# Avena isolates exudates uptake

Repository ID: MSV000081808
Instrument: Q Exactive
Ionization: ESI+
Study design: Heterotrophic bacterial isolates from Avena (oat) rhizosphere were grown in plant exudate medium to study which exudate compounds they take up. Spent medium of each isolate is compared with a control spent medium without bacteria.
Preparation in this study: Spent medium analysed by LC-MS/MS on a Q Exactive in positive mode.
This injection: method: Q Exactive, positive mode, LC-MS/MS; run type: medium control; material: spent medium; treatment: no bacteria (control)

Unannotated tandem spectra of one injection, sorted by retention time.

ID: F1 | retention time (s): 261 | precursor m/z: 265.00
#mz | I(rel)
223.977 | 36.6
223.998 | 2.0
241.988 | 100.0
256.003 | 29.1
END

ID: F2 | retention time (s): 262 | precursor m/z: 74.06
#mz | I(rel)
56.051 | 100.0
74.061 | 17.4
END

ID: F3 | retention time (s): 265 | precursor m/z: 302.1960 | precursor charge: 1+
#mz | I(rel)
62.061 | 6.8
102.092 | 100.0
103.096 | 3.6
123.117 | 22.6
302.197 | 44.8
END

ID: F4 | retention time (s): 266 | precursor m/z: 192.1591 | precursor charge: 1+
#mz | I(rel)
58.922 | 5.8
59.050 | 11.6
98.097 | 8.5
156.139 | 9.9
169.061 | 11.8
174.149 | 50.8
192.160 | 100.0
END

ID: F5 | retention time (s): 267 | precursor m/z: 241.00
#mz | I(rel)
55.081 | 10.4
74.096 | 10.9
102.899 | 10.6
213.993 | 100.0
223.977 | 64.8
232.003 | 60.4
END

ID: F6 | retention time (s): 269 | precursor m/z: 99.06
#mz | I(rel)
81.046 | 100.0
82.049 | 2.8
END

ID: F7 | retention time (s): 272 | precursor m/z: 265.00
#mz | I(rel)
129.066 | 2.3
196.966 | 2.6
223.977 | 30.1
241.988 | 100.0
256.004 | 37.0
END

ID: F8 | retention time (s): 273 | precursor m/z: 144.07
#mz | I(rel)
84.045 | 100.0
88.077 | 2.3
98.061 | 2.7
121.967 | 13.0
END

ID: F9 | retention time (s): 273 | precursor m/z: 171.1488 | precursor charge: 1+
#mz | I(rel)
69.071 | 2.6
72.045 | 50.5
83.086 | 5.0
89.072 | 83.0
171.150 | 100.0
END

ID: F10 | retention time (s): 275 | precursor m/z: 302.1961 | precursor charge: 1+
#mz | I(rel)
62.061 | 7.5
102.092 | 100.0
103.095 | 2.0
123.117 | 22.4
302.197 | 46.6
END

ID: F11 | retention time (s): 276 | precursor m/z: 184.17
#mz | I(rel)
102.092 | 100.0
184.170 | 26.3
END

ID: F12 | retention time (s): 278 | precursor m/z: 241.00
#mz | I(rel)
69.918 | 15.1
113.995 | 14.4
213.993 | 78.6
215.154 | 15.7
223.977 | 62.8
232.004 | 100.0
END

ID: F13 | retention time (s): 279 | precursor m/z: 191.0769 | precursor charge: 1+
#mz | I(rel)
61.041 | 100.0
88.040 | 57.0
97.129 | 3.2
116.108 | 4.1
131.046 | 30.7
149.024 | 9.2
172.132 | 4.4
END

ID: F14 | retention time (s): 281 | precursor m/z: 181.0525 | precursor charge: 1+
#mz | I(rel)
69.034 | 100.0
71.050 | 7.0
75.027 | 4.8
81.035 | 3.8
91.022 | 3.1
100.052 | 3.2
100.982 | 3.3
102.883 | 3.2
115.022 | 4.1
133.032 | 21.5
163.043 | 7.4
END

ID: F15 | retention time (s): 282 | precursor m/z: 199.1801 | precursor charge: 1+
#mz | I(rel)
58.066 | 14.7
69.071 | 15.0
69.074 | 2.3
69.938 | 2.8
72.046 | 3.4
74.097 | 100.0
81.071 | 2.8
86.098 | 4.4
100.076 | 25.4
111.118 | 14.5
123.117 | 3.1
199.181 | 32.1
END

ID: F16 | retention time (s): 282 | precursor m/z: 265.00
#mz | I(rel)
223.977 | 36.5
241.988 | 100.0
256.004 | 37.3
265.004 | 78.5
END

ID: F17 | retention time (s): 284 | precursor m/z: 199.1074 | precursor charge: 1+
#mz | I(rel)
58.066 | 25.0
69.071 | 16.6
74.097 | 73.3
81.071 | 2.4
100.076 | 22.2
111.117 | 11.8
123.056 | 2.3
123.117 | 11.0
151.087 | 2.9
199.108 | 100.0
END

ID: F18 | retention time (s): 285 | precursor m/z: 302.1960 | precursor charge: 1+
#mz | I(rel)
62.061 | 7.4
86.097 | 2.5
102.092 | 100.0
103.095 | 2.1
123.117 | 20.5
302.197 | 54.2
END

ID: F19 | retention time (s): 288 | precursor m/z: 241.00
#mz | I(rel)
57.924 | 3.1
57.993 | 3.5
144.817 | 4.4
213.994 | 17.6
223.977 | 8.6
232.003 | 19.3
241.004 | 100.0
END

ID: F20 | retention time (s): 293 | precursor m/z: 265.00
#mz | I(rel)
72.082 | 13.9
74.022 | 2.1
88.012 | 2.0
137.873 | 2.0
181.801 | 2.2
223.977 | 36.1
241.964 | 4.7
241.988 | 100.0
256.004 | 36.2
265.004 | 88.2
END

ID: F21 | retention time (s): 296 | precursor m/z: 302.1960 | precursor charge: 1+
#mz | I(rel)
62.061 | 6.4
81.071 | 2.5
102.092 | 100.0
103.095 | 3.2
123.117 | 21.2
128.108 | 2.6
302.197 | 46.6
END

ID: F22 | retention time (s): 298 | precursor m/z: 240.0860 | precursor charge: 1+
#mz | I(rel)
50.937 | 4.6
60.045 | 10.8
70.914 | 5.0
73.029 | 5.4
89.060 | 9.7
107.050 | 5.6
119.050 | 10.0
121.029 | 7.5
136.955 | 5.3
147.045 | 10.2
164.047 | 6.4
165.055 | 56.7
204.067 | 5.3
213.993 | 11.1
222.076 | 63.9
232.004 | 8.5
240.087 | 100.0
END

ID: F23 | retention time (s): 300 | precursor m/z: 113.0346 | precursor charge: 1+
#mz | I(rel)
70.030 | 36.1
95.025 | 2.9
96.009 | 19.9
113.035 | 100.0
END

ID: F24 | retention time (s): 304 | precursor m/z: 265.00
#mz | I(rel)
72.082 | 67.8
109.029 | 3.4
127.040 | 3.7
166.086 | 9.1
196.967 | 2.9
223.978 | 33.1
241.988 | 100.0
256.004 | 27.9
265.004 | 80.1
END

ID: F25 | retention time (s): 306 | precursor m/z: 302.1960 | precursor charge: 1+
#mz | I(rel)
62.061 | 6.2
81.071 | 2.4
102.092 | 100.0
103.095 | 3.1
123.117 | 19.8
128.107 | 2.1
302.197 | 44.1
END

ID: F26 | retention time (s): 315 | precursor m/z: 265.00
#mz | I(rel)
72.082 | 33.9
148.048 | 10.8
196.966 | 2.3
223.977 | 38.8
241.988 | 100.0
256.003 | 25.6
END

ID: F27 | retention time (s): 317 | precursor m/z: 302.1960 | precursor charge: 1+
#mz | I(rel)
62.061 | 6.4
81.071 | 2.9
102.092 | 100.0
103.095 | 3.4
123.117 | 21.4
128.108 | 2.8
302.197 | 41.2
END

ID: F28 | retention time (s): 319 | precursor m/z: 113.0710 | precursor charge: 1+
#mz | I(rel)
68.050 | 22.3
69.034 | 2.8
70.030 | 29.8
71.061 | 57.1
84.045 | 3.5
95.025 | 1.1
95.061 | 43.9
96.009 | 16.9
96.069 | 41.8
113.072 | 100.0
END

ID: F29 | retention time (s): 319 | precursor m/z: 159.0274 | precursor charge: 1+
#mz | I(rel)
69.090 | 3.3
71.050 | 6.0
72.045 | 4.1
89.035 | 5.3
100.076 | 4.4
106.142 | 2.8
159.028 | 100.0
END

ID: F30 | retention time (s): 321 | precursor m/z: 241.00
#mz | I(rel)
117.055 | 2.8
126.067 | 100.0
213.993 | 12.6
223.977 | 6.7
232.004 | 9.6
241.004 | 54.0
END

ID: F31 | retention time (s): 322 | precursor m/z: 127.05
#mz | I(rel)
81.045 | 14.4
83.061 | 51.0
108.056 | 31.5
109.040 | 66.7
127.051 | 100.0
END

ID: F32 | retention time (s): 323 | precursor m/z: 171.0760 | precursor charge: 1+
#mz | I(rel)
54.923 | 0.9
55.055 | 0.8
62.926 | 1.0
72.045 | 18.8
82.054 | 0.9
83.086 | 7.4
84.045 | 2.0
89.072 | 40.8
107.061 | 5.2
111.056 | 4.5
123.056 | 8.5
123.092 | 1.9
125.063 | 1.0
125.072 | 5.3
126.092 | 1.2
141.067 | 1.5
153.067 | 7.7
153.103 | 4.9
154.086 | 4.1
171.077 | 100.0
END

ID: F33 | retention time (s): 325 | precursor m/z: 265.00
#mz | I(rel)
72.082 | 9.1
196.966 | 2.4
223.977 | 55.5
241.988 | 100.0
256.003 | 27.1
END

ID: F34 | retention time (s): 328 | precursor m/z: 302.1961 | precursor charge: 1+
#mz | I(rel)
62.061 | 7.0
81.071 | 2.6
102.092 | 100.0
103.095 | 2.6
123.117 | 20.9
128.107 | 3.3
134.061 | 2.3
302.197 | 44.2
END

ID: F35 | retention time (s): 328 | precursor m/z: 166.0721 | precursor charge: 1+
#mz | I(rel)
107.086 | 0.5
110.036 | 0.6
120.081 | 0.6
121.089 | 2.0
121.102 | 0.5
128.046 | 1.9
149.024 | 0.8
149.046 | 1.5
166.073 | 100.0
END

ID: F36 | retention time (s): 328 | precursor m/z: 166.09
#mz | I(rel)
84.081 | 1.1
110.036 | 1.7
120.082 | 1.3
121.089 | 3.8
128.046 | 3.0
149.023 | 3.3
149.046 | 3.9
153.042 | 1.2
166.087 | 100.0
END

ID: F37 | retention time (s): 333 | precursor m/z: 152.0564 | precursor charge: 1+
#mz | I(rel)
58.066 | 4.3
59.074 | 6.6
69.071 | 0.6
79.055 | 0.9
91.055 | 0.6
95.086 | 0.5
107.086 | 1.1
109.066 | 0.8
110.036 | 1.4
111.045 | 0.6
124.076 | 0.7
125.061 | 0.8
128.046 | 2.5
134.060 | 26.4
135.031 | 1.4
135.055 | 1.1
135.065 | 0.9
147.941 | 0.6
152.058 | 100.0
END

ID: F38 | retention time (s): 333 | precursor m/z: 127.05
#mz | I(rel)
53.003 | 0.5
53.040 | 0.8
54.035 | 0.7
56.050 | 0.5
69.034 | 1.4
70.030 | 4.4
70.066 | 0.7
72.045 | 3.8
81.034 | 2.9
81.046 | 2.7
81.071 | 0.7
82.066 | 1.3
83.061 | 5.2
83.086 | 0.5
84.045 | 17.6
84.082 | 0.5
96.081 | 1.2
99.044 | 0.6
108.056 | 2.4
109.040 | 6.8
109.077 | 3.3
127.051 | 100.0
END

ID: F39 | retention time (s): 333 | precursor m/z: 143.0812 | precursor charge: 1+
#mz | I(rel)
55.055 | 1.3
56.051 | 4.8
58.066 | 1.9
60.045 | 6.2
68.050 | 7.2
70.066 | 1.5
71.086 | 1.7
72.045 | 19.7
83.061 | 2.0
83.086 | 5.1
84.045 | 17.7
84.081 | 1.4
95.061 | 6.0
96.045 | 2.9
97.029 | 1.9
97.066 | 1.3
99.056 | 9.7
101.951 | 2.1
114.055 | 3.0
125.071 | 2.9
126.079 | 2.5
143.082 | 100.0
END

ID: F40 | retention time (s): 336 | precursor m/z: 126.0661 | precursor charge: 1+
#mz | I(rel)
56.050 | 0.6
69.034 | 1.3
70.030 | 1.8
81.034 | 1.5
81.046 | 1.9
83.061 | 4.5
84.045 | 19.5
98.060 | 0.7
99.045 | 1.5
108.056 | 0.8
109.040 | 5.6
109.077 | 2.1
126.067 | 100.0
END

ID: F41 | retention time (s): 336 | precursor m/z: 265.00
#mz | I(rel)
72.082 | 2.3
223.977 | 53.9
241.988 | 100.0
256.004 | 24.6
END

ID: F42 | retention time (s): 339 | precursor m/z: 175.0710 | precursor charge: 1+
#mz | I(rel)
56.051 | 2.8
60.046 | 4.7
68.050 | 2.5
70.030 | 2.4
70.066 | 2.3
74.061 | 2.0
84.045 | 100.0
85.029 | 4.3
86.061 | 2.4
87.045 | 22.8
90.056 | 4.6
96.045 | 3.5
97.029 | 5.2
98.061 | 23.0
98.985 | 15.5
100.040 | 15.9
114.055 | 14.8
116.071 | 2.2
126.056 | 10.3
127.051 | 17.2
132.067 | 4.4
157.061 | 11.4
END

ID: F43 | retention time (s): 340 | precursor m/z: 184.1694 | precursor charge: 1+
#mz | I(rel)
72.045 | 12.2
84.082 | 2.1
86.097 | 3.3
102.092 | 93.6
103.096 | 2.9
104.108 | 16.8
128.107 | 100.0
129.111 | 3.4
184.170 | 22.9
END

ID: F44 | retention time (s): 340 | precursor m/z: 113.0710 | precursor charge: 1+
#mz | I(rel)
68.050 | 23.1
69.035 | 2.0
70.030 | 21.6
84.045 | 5.4
95.025 | 2.1
95.061 | 100.0
96.009 | 12.7
96.064 | 2.9
113.072 | 54.1
END

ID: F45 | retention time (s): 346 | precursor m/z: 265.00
#mz | I(rel)
196.967 | 2.1
223.977 | 62.3
241.988 | 100.0
256.004 | 30.4
END

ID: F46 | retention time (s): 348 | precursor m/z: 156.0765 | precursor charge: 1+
#mz | I(rel)
73.077 | 8.2
86.061 | 31.8
95.061 | 5.2
110.061 | 2.6
111.056 | 6.1
114.056 | 3.0
128.082 | 100.0
129.086 | 3.4
156.077 | 37.7
END

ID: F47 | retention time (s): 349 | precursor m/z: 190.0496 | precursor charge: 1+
#mz | I(rel)
88.040 | 2.0
102.055 | 2.1
119.085 | 1.9
130.066 | 4.4
144.066 | 8.1
144.138 | 2.4
145.040 | 8.2
149.024 | 16.5
162.055 | 76.7
163.059 | 2.0
190.050 | 100.0
END

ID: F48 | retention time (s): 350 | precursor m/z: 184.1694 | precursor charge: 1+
#mz | I(rel)
72.045 | 11.5
86.097 | 3.1
102.092 | 66.6
103.095 | 2.2
104.108 | 5.9
128.107 | 100.0
129.111 | 5.3
184.170 | 21.4
END

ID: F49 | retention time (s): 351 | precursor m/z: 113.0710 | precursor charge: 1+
#mz | I(rel)
67.055 | 2.1
68.050 | 28.0
70.030 | 21.9
84.045 | 4.4
86.061 | 2.1
95.061 | 100.0
96.009 | 11.5
96.064 | 2.3
113.072 | 49.2
END

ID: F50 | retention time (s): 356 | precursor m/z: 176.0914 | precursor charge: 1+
#mz | I(rel)
69.034 | 2.7
70.066 | 2.2
87.045 | 60.0
90.056 | 15.3
98.061 | 100.0
99.064 | 3.3
116.071 | 8.7
117.034 | 2.1
126.055 | 33.9
145.029 | 12.6
158.082 | 8.4
176.093 | 13.9
END

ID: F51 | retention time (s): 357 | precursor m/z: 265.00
#mz | I(rel)
196.967 | 4.1
223.977 | 55.4
241.988 | 100.0
256.004 | 27.1
265.004 | 88.2
END

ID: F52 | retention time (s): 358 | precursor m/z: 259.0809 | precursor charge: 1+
#mz | I(rel)
69.034 | 43.9
81.035 | 4.3
85.029 | 8.0
97.029 | 100.0
99.045 | 2.7
109.029 | 3.9
115.039 | 2.6
127.039 | 11.2
134.061 | 4.3
145.050 | 3.7
END

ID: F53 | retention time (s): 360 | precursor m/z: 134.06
#mz | I(rel)
55.019 | 8.8
56.051 | 6.1
57.035 | 14.7
60.045 | 1.5
61.029 | 6.5
69.034 | 10.1
71.014 | 4.8
73.029 | 14.7
74.061 | 42.0
79.055 | 16.5
85.029 | 5.9
91.055 | 24.3
93.071 | 11.8
105.034 | 1.7
105.070 | 4.1
106.066 | 36.7
107.050 | 3.3
107.086 | 6.0
109.065 | 1.9
116.050 | 12.9
116.071 | 1.4
134.060 | 100.0
END

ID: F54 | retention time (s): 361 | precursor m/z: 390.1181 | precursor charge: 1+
#mz | I(rel)
71.086 | 4.3
105.034 | 100.0
106.038 | 3.9
115.040 | 3.4
136.040 | 53.3
149.024 | 13.0
154.050 | 3.1
167.034 | 3.4
240.066 | 6.6
268.082 | 27.5
END

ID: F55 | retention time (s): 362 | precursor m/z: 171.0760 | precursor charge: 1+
#mz | I(rel)
70.066 | 11.0
72.045 | 35.1
72.082 | 10.0
82.066 | 7.4
89.072 | 53.9
95.050 | 13.5
108.045 | 7.5
110.061 | 26.5
116.108 | 10.4
123.056 | 14.0
123.092 | 24.1
123.117 | 8.6
124.040 | 54.9
124.077 | 13.3
125.071 | 39.3
126.056 | 9.4
136.040 | 7.3
141.066 | 100.0
153.066 | 9.3
154.050 | 70.2
154.086 | 31.1
171.077 | 70.4
END

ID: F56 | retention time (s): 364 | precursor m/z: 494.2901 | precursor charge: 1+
#mz | I(rel)
134.060 | 83.7
135.064 | 3.2
152.071 | 100.0
153.074 | 3.4
494.290 | 11.0
END

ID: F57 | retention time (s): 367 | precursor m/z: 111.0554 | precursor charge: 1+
#mz | I(rel)
55.055 | 3.1
56.050 | 2.0
66.035 | 5.0
67.055 | 1.4
68.059 | 1.7
69.046 | 1.5
69.071 | 5.0
81.046 | 2.3
82.053 | 37.1
83.061 | 47.2
84.045 | 1.5
95.025 | 2.5
111.056 | 100.0
END

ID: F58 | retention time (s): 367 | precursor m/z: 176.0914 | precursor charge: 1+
#mz | I(rel)
60.045 | 5.8
84.045 | 2.6
87.045 | 60.9
90.056 | 17.3
98.061 | 100.0
99.045 | 4.5
99.064 | 2.2
102.055 | 2.3
107.086 | 2.1
112.113 | 2.1
116.071 | 11.5
126.055 | 34.5
130.050 | 3.4
130.087 | 4.1
130.123 | 8.4
134.082 | 7.7
145.029 | 17.1
149.024 | 2.5
158.082 | 12.9
176.093 | 22.2
END

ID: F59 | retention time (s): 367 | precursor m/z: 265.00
#mz | I(rel)
60.045 | 2.4
116.071 | 4.0
196.966 | 4.3
223.977 | 59.3
241.988 | 100.0
256.004 | 23.7
265.004 | 87.6
END

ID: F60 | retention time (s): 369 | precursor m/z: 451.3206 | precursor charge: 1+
#mz | I(rel)
95.086 | 31.9
107.086 | 25.7
109.102 | 20.0
111.081 | 23.5
119.086 | 23.1
121.102 | 19.5
145.102 | 27.8
147.117 | 65.7
149.133 | 26.2
157.102 | 10.5
159.117 | 10.7
173.133 | 11.2
175.148 | 23.4
177.164 | 24.3
185.134 | 22.9
187.149 | 31.6
199.149 | 12.1
205.159 | 100.0
213.128 | 30.4
231.139 | 34.0
433.311 | 11.8
451.322 | 95.0
END
